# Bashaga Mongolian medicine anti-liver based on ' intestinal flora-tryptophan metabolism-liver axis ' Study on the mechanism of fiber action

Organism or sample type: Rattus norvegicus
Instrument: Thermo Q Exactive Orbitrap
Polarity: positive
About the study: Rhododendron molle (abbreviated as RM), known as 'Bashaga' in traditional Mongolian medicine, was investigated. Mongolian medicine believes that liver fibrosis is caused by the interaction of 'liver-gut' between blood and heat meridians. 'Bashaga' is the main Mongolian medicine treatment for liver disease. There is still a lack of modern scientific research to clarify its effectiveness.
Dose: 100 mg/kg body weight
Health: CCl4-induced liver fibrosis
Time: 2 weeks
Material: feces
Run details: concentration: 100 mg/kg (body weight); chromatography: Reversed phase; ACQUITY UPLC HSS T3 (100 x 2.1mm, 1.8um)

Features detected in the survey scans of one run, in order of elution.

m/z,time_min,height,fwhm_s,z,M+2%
293.1859,5.16,5.4e5,9,-,-
354.1910,5.16,4.3e5,11,-,-
444.2253,5.16,4.1e5,9,-,-
251.1641,5.16,3.2e5,20,-,-
667.2356,5.16,2.3e5,9,-,-
370.2457,5.16,2.2e5,11,-,-
316.2845,5.19,4.7e5,26,-,-
464.3201,5.19,4.6e5,18,-,-
319.1899,5.19,3.0e5,11,-,-
113.0170,5.19,2.7e5,78,-,-
130.0653,5.19,2.7e5,11,-,-
132.5313,5.19,2.4e5,48,-,-
500.3219,5.19,2.1e5,15,-,-
451.3205,5.23,1.3e6,18,-,-
457.3666,5.23,8.3e5,11,1,-
505.3524,5.23,8.0e5,11,-,-
527.3342,5.23,7.3e5,11,1,-
261.1484,5.23,5.7e5,11,-,-
382.3314,5.23,4.4e5,15,-,-
288.2530,5.23,3.9e5,9,-,-
475.3780,5.23,2.6e5,22,-,-
440.3600,5.23,2.1e5,22,-,-
146.9803,5.23,2.0e5,76,-,-
381.2619,5.23,2.0e5,24,-,-
382.3177,5.23,1.9e5,9,-,-
526.2855,5.23,1.6e5,13,-,-
480.3142,5.26,1.8e6,11,-,-
405.3112,5.26,1.3e6,9,1,-
382.2224,5.26,3.7e5,15,-,-
231.1743,5.26,3.6e5,17,-,-
318.6877,5.26,2.4e5,11,-,-
614.3741,5.26,2.1e5,18,-,-
421.3462,5.26,2.0e5,24,-,-
256.2996,5.30,1.8e6,9,1,-
593.3323,5.30,9.8e5,13,1,-
313.2370,5.30,9.6e5,15,-,-
393.3149,5.30,6.9e5,15,1,-
190.0498,5.30,3.6e5,17,-,-
588.4312,5.30,3.3e5,11,-,-
200.2296,5.30,2.7e5,28,-,-
879.3397,5.30,2.7e5,9,-,-
193.1587,5.34,7.1e5,11,-,-
207.1743,5.34,6.6e5,11,-,-
309.2786,5.34,4.2e5,11,-,-
395.3309,5.34,3.0e5,15,-,-
211.1692,5.34,2.4e5,11,-,-
489.3574,5.37,2.4e6,11,1,-
228.1958,5.37,1.9e6,11,-,-
499.3038,5.37,1.5e6,20,1,-
353.2299,5.37,1.5e6,26,1,-
421.3098,5.37,1.5e6,24,1,-
467.3153,5.37,1.4e6,20,1,-
280.2633,5.37,1.1e6,15,-,-
219.1742,5.37,8.3e5,20,-,-
298.2739,5.37,7.4e5,13,-,-
461.3620,5.37,6.6e5,20,1,-
363.3000,5.37,6.5e5,15,-,-
539.2978,5.37,6.2e5,9,-,-
110.5220,5.37,5.4e5,9,-,-
250.1776,5.37,4.6e5,11,-,-
649.2678,5.37,3.7e5,9,-,-
205.1586,5.37,3.6e5,37,-,-
233.1898,5.37,3.1e5,22,-,-
259.2055,5.37,3.0e5,13,-,-
413.3413,5.37,3.0e5,11,-,-
286.2738,5.37,2.5e5,11,-,-
482.3477,5.37,2.5e5,11,-,-
389.3195,5.37,2.3e5,15,-,-
615.3148,5.37,2.2e5,22,-,-
516.3373,5.37,1.9e5,17,-,-
183.0099,5.37,1.9e5,52,-,-
191.1793,5.37,1.6e5,15,-,-
277.2160,5.41,2.2e6,13,1,-
433.3311,5.41,1.7e6,13,1,99
295.2265,5.41,1.6e6,22,1,-
272.2582,5.41,8.7e5,11,-,-
505.2979,5.41,4.8e5,11,-,-
688.3742,5.41,4.5e5,13,-,-
184.0030,5.41,3.1e5,52,-,-
693.3286,5.41,2.1e5,11,-,-
154.0050,5.41,1.6e5,37,-,-
356.2665,5.45,1.4e6,17,-,-
404.3266,5.45,1.0e6,11,-,-
441.2998,5.45,7.8e5,26,-,-
277.1797,5.45,7.3e5,13,-,-
403.2842,5.45,6.3e5,11,-,-
448.3894,5.45,4.8e5,11,-,-
295.1903,5.48,1.3e6,9,-,-
401.2680,5.48,6.1e5,17,-,-
515.2978,5.48,3.8e5,22,-,-
118.1229,5.48,2.4e5,74,-,-
199.1804,5.48,1.8e5,41,-,-
483.2720,5.48,1.6e5,9,-,-
416.3145,5.52,1.5e6,7,1,-
229.1585,5.52,1.2e6,19,-,-
529.2726,5.52,1.1e6,11,-,-
653.2563,5.52,1.0e6,11,1,-
459.3097,5.52,8.3e5,32,-,-
474.3282,5.52,7.4e5,32,-,-
359.3258,5.52,6.9e5,9,-,-
531.2730,5.52,6.5e5,9,-,-
401.2297,5.52,6.4e5,11,-,-
394.2950,5.52,5.5e5,11,-,-
172.9564,5.52,5.4e5,39,-,-
412.2908,5.52,5.3e5,11,-,-
426.3210,5.52,5.2e5,9,-,-
243.1740,5.52,5.1e5,9,-,-
412.2328,5.52,5.1e5,24,-,-
385.2735,5.52,5.0e5,26,-,-
679.4375,5.52,4.5e5,9,-,-
110.5220,5.52,4.3e5,13,-,-
579.3495,5.52,4.3e5,13,-,-
213.1636,5.52,3.5e5,45,-,-
195.1016,5.52,3.3e5,9,-,-
447.2716,5.52,3.3e5,21,-,-
237.1847,5.52,3.1e5,20,-,-
503.2988,5.52,3.0e5,39,-,-
277.6669,5.52,2.9e5,11,-,-
547.3245,5.52,2.8e5,17,-,-
186.9810,5.52,2.6e5,20,-,-
543.3289,5.52,2.6e5,35,-,-
223.1327,5.56,1.7e6,7,-,-
462.2360,5.56,1.4e6,9,-,-
598.3367,5.56,1.3e6,7,-,-
459.2834,5.56,1.3e6,7,1,27
437.3021,5.56,1.3e6,15,-,-
447.3101,5.56,1.1e6,17,-,-
531.3654,5.56,1.0e6,35,1,-
424.3893,5.56,9.3e5,9,-,-
529.3496,5.56,8.8e5,32,-,-
602.4105,5.56,7.2e5,9,-,-
324.2015,5.56,7.0e5,11,-,-
533.3445,5.56,6.9e5,24,-,-
545.3445,5.56,6.1e5,30,-,-
362.3264,5.56,5.4e5,9,-,-
473.2884,5.56,4.7e5,21,-,-
488.3067,5.56,4.7e5,17,-,-
533.3811,5.56,4.6e5,32,-,-
519.3657,5.56,4.3e5,58,-,-
375.2150,5.56,3.3e5,13,-,-
428.3242,5.56,3.0e5,13,-,-
409.2565,5.56,2.9e5,15,-,-
491.2986,5.56,2.5e5,24,-,-
489.2826,5.56,2.4e5,17,-,-
447.3466,5.56,2.4e5,22,-,-
529.3141,5.56,2.2e5,20,-,-
514.3214,5.59,1.3e6,13,-,-
270.2790,5.59,1.0e6,19,-,-
519.2768,5.59,4.0e5,17,-,-
519.3306,5.59,2.0e5,30,-,-
443.2401,5.63,1.7e6,11,-,-
403.2469,5.63,5.3e5,15,-,-
467.2771,5.63,4.4e5,15,-,-
332.3148,5.63,3.4e5,11,-,-
463.2661,5.63,3.3e5,17,-,-
215.1430,5.63,3.1e5,15,-,-
163.1480,5.66,2.0e6,11,-,-
301.2155,5.66,1.8e6,11,1,-
169.1223,5.66,1.6e6,11,-,-
105.0701,5.66,1.4e6,6,-,-
187.1480,5.66,1.4e6,13,-,-
145.1011,5.66,1.4e6,13,-,-
412.2451,5.66,1.3e6,15,1,-
495.3081,5.66,1.3e6,21,-,-
291.2314,5.66,1.2e6,15,-,-
464.3577,5.66,1.2e6,13,-,-
167.0128,5.66,1.2e6,28,-,-
167.1066,5.66,1.2e6,11,-,-
217.1949,5.66,1.1e6,11,-,-
258.2295,5.66,1.1e6,13,-,-
211.1479,5.66,1.1e6,11,-,-
173.1325,5.66,1.0e6,15,-,-
499.3394,5.66,1.0e6,22,-,-
489.3194,5.66,1.0e6,19,-,-
177.1273,5.66,9.5e5,11,-,-
483.3089,5.66,9.3e5,15,-,-
504.3114,5.66,9.3e5,13,-,-
175.1117,5.66,8.7e5,11,-,-
445.2938,5.66,8.6e5,21,-,-
525.3181,5.66,8.5e5,17,-,-
326.3048,5.66,7.7e5,11,-,-
143.0855,5.66,7.7e5,8,-,-
287.1999,5.66,7.3e5,13,-,-
273.2209,5.66,6.6e5,13,-,-
257.1897,5.66,6.6e5,11,-,-
427.2448,5.66,6.4e5,11,-,-
263.2003,5.66,5.5e5,17,-,-
217.1586,5.66,5.3e5,19,-,-
609.3977,5.66,5.1e5,11,-,-
171.1168,5.66,3.4e5,17,-,-
157.1012,5.66,3.2e5,54,-,-
501.2822,5.66,3.0e5,13,-,-
296.2293,5.66,1.8e5,15,-,-
121.1014,5.70,2.3e6,11,-,-
159.1168,5.70,1.9e6,11,-,-
437.3372,5.70,1.8e6,11,1,-
805.0666,5.70,1.8e6,8,2,-
497.3234,5.70,1.7e6,8,1,-
185.1324,5.70,1.6e6,11,-,-
357.2419,5.70,1.5e6,13,-,-
608.4194,5.70,1.4e6,8,2,-
487.3034,5.70,1.4e6,21,-,-
209.1534,5.70,1.3e6,11,-,-
107.0859,5.70,1.3e6,8,-,-
193.1223,5.70,1.3e6,11,-,-
297.2570,5.70,1.2e6,11,-,-
249.1846,5.70,1.2e6,30,-,-
513.3549,5.70,9.7e5,17,-,-
398.3048,5.70,9.3e5,21,-,-
131.0856,5.70,8.9e5,21,-,-
299.2576,5.70,8.8e5,9,-,-
620.3178,5.70,8.7e5,11,1,-
189.1272,5.70,8.6e5,13,-,-
163.1116,5.70,8.2e5,13,-,-
151.1117,5.70,8.0e5,13,-,-
415.2824,5.70,7.4e5,11,-,-
469.2921,5.70,6.5e5,11,-,-
427.2840,5.70,6.4e5,8,-,-
473.3625,5.70,5.9e5,41,-,-
241.1946,5.70,5.9e5,15,-,-
487.2370,5.70,5.7e5,11,-,-
165.0908,5.70,5.6e5,11,-,-
472.2729,5.70,5.2e5,8,-,-
443.2779,5.70,4.8e5,13,-,-
153.0910,5.70,4.5e5,9,-,-
481.2924,5.70,3.9e5,15,-,-
535.3242,5.70,3.0e5,17,-,-
117.0701,5.70,3.0e5,24,-,-
179.1065,5.70,2.9e5,21,-,-
115.0545,5.70,2.5e5,19,-,-
533.3080,5.70,2.3e5,15,-,-
530.3526,5.70,2.0e5,50,-,-
263.2366,5.73,1.6e6,9,-,-
501.3191,5.73,1.2e6,19,-,-
125.9864,5.73,8.3e5,37,-,-
223.1690,5.73,8.1e5,13,-,-
485.2878,5.73,7.7e5,19,-,-
515.3349,5.73,6.9e5,35,-,-
315.2322,5.73,6.2e5,17,-,-
513.3186,5.73,5.9e5,21,-,-
517.3498,5.73,5.8e5,19,-,-
123.1170,5.73,5.1e5,13,-,-
581.3650,5.73,5.0e5,17,-,-
531.3290,5.73,4.8e5,26,-,-
445.2560,5.73,4.3e5,17,-,-
435.3466,5.73,4.0e5,6,-,-
199.1481,5.73,3.5e5,41,-,-
511.3399,5.73,3.5e5,22,-,-
497.2861,5.73,3.5e5,11,-,-
681.4535,5.73,3.3e5,13,-,-
155.1066,5.73,2.2e5,19,-,-
151.0352,5.73,2.0e5,45,-,-
537.3391,5.73,1.7e5,19,-,-
575.5997,5.77,1.0e6,6,-,-
270.3275,5.77,8.6e5,9,-,-
445.3304,5.77,7.6e5,24,-,-
280.2349,5.77,6.2e5,19,-,-
311.2211,5.77,4.6e5,30,-,-
177.1637,5.81,2.3e6,11,-,-
635.3193,5.81,2.0e6,9,1,-
317.2471,5.81,1.9e6,6,-,-
158.1539,5.81,1.6e6,9,-,-
162.0548,5.81,5.8e5,24,-,-
299.2366,5.81,3.7e5,6,-,-
584.3270,5.81,3.6e5,11,-,-
505.3518,5.81,2.9e5,22,-,-
379.2985,5.81,2.2e5,13,-,-
305.1854,5.84,2.0e6,9,1,-
330.2998,5.84,1.8e6,9,-,-
503.3361,5.84,1.4e6,11,1,-
432.3098,5.84,1.2e6,11,-,-
318.1590,5.84,1.1e6,9,-,-
293.1855,5.84,7.5e5,11,-,-
463.3046,5.84,5.7e5,11,-,-
655.2774,5.84,4.4e5,9,-,-
755.4893,5.84,4.0e5,11,-,-
641.3280,5.84,3.4e5,11,-,-
317.2103,5.84,2.3e5,50,-,-
473.3249,5.88,1.8e6,32,-,-
225.1483,5.88,1.6e6,9,-,-
380.3268,5.88,5.4e5,9,-,-
245.1535,5.88,3.1e5,13,-,-
746.4153,5.88,2.9e5,15,-,-
446.3344,5.88,2.5e5,17,-,-
603.3639,5.88,2.1e5,19,-,-
751.3695,5.88,2.0e5,9,-,-
199.1804,5.88,1.6e5,28,-,-
421.3060,5.91,2.2e6,13,1,-
558.3844,5.91,2.1e6,15,1,9
167.0703,5.91,5.6e5,11,-,-
401.3385,5.91,4.5e5,13,-,-
432.3833,5.91,4.3e5,11,-,-
427.1726,5.91,3.6e5,9,-,-
563.3382,5.91,3.4e5,11,-,-
200.2274,5.91,3.2e5,13,-,-
193.0860,5.91,2.4e5,9,-,-
531.2725,5.91,1.8e5,13,-,-
240.2684,5.91,1.6e5,11,-,-
327.2681,5.95,4.9e5,11,-,-
448.3243,5.98,1.7e6,11,1,-
396.3105,5.98,1.6e6,9,-,-
437.3047,5.98,1.3e6,13,1,-
466.3348,5.98,1.2e6,24,1,-
443.2884,5.98,1.1e6,13,1,-
413.2660,5.98,7.3e5,9,-,-
351.3368,5.98,6.6e5,9,-,-
111.5222,5.98,5.0e5,80,-,-
315.2317,5.98,4.2e5,13,-,-
465.2999,5.98,3.2e5,11,-,-
367.2472,5.98,2.8e5,11,-,-
427.3564,5.98,2.2e5,13,-,-
444.3184,5.98,1.9e5,30,-,-
112.5200,5.98,1.8e5,17,-,-
462.3035,5.98,1.8e5,13,-,-
284.3309,6.02,1.8e6,17,1,-
277.1797,6.02,8.8e5,11,-,-
356.2945,6.02,8.3e5,7,-,-
256.1456,6.02,8.0e5,11,-,-
470.2750,6.02,6.7e5,22,1,-
316.3207,6.02,5.8e5,11,-,-
405.3117,6.02,5.7e5,9,-,-
262.1436,6.02,4.0e5,9,-,-
458.3343,6.02,3.7e5,11,-,-
263.1641,6.02,3.2e5,11,-,-
404.2990,6.02,3.0e5,28,-,-
489.3568,6.02,2.4e5,37,-,-
447.3461,6.02,2.2e5,41,-,-
178.9907,6.02,1.8e5,87,-,-
201.9757,6.02,1.8e5,17,-,-
199.9753,6.02,1.8e5,11,-,-
332.3156,6.06,1.9e6,9,-,-
415.3202,6.06,1.3e6,28,1,-
439.3568,6.06,1.3e6,11,1,-
107.0859,6.06,9.9e5,15,-,-
369.3474,6.06,9.6e5,9,-,-
399.2123,6.06,7.3e5,13,-,-
335.2194,6.06,5.0e5,15,-,-
421.3449,6.06,4.4e5,15,-,-
388.3054,6.06,4.0e5,17,-,-
132.0809,6.06,3.8e5,13,-,-
411.2501,6.06,3.3e5,9,-,-
447.3096,6.06,3.3e5,35,-,-
319.2265,6.06,3.3e5,13,-,-
403.2836,6.06,3.2e5,13,-,-
537.3407,6.06,3.1e5,22,-,-
469.2934,6.06,3.1e5,32,-,-
244.6377,6.06,2.4e5,11,-,-
470.2579,6.06,2.3e5,9,-,-
333.2054,6.06,2.1e5,13,-,-
660.4516,6.06,2.0e5,13,-,-
458.3706,6.06,1.9e5,19,-,-
284.2946,6.09,1.9e6,13,1,-
337.2521,6.09,1.9e6,9,1,34
285.2422,6.09,6.8e5,9,-,-
415.2110,6.09,6.0e5,11,-,-
520.3063,6.09,5.2e5,9,-,-
139.0179,6.09,4.9e5,182,-,-
172.1695,6.09,4.6e5,15,-,-
451.3202,6.09,4.2e5,22,1,-
110.5219,6.09,2.8e5,11,-,-
349.2370,6.09,2.0e5,13,-,-
364.2325,6.09,1.6e5,76,-,-
442.3014,6.09,1.6e5,69,-,-
154.0049,6.09,1.6e5,58,-,-
487.3413,6.13,1.7e6,15,-,-
469.3309,6.13,1.6e6,15,1,-
337.2349,6.13,1.3e6,11,1,-
582.3421,6.13,1.3e6,15,1,-
315.2528,6.13,1.1e6,9,-,-
156.1203,6.13,8.6e5,78,-,-
283.2418,6.13,5.3e5,15,-,-
261.2212,6.13,4.4e5,9,-,-
464.3368,6.13,2.8e5,11,-,-
577.3173,6.13,2.5e5,15,-,-
245.2260,6.13,2.2e5,9,-,-
572.3634,6.17,1.5e6,15,1,-
403.2954,6.17,1.4e6,9,-,-
329.2471,6.17,1.4e6,9,1,-
406.3426,6.17,1.1e6,9,-,-
299.2578,6.17,9.5e5,17,1,63
263.2367,6.17,7.6e5,11,-,-
281.2472,6.17,5.1e5,11,-,-
347.2578,6.17,4.4e5,9,-,-
255.2104,6.17,4.2e5,15,-,-
200.2276,6.17,3.2e5,32,-,-
330.2635,6.17,2.6e5,89,-,-
432.3195,6.17,2.3e5,20,-,-
307.2629,6.17,2.2e5,15,-,-
513.2997,6.17,1.8e5,11,-,-
330.2999,6.20,2.2e6,11,1,-
243.2106,6.20,9.4e5,15,-,-
382.2431,6.20,5.4e5,13,-,-
195.1380,6.20,5.0e5,17,-,-
415.2832,6.20,3.7e5,22,-,-
484.2749,6.24,1.0e6,9,-,-
426.4049,6.24,9.3e5,13,1,-
311.6980,6.24,7.4e5,11,-,-
492.3529,6.24,4.7e5,13,-,-
513.3184,6.24,3.6e5,19,-,-
299.2004,6.24,2.8e5,13,-,-
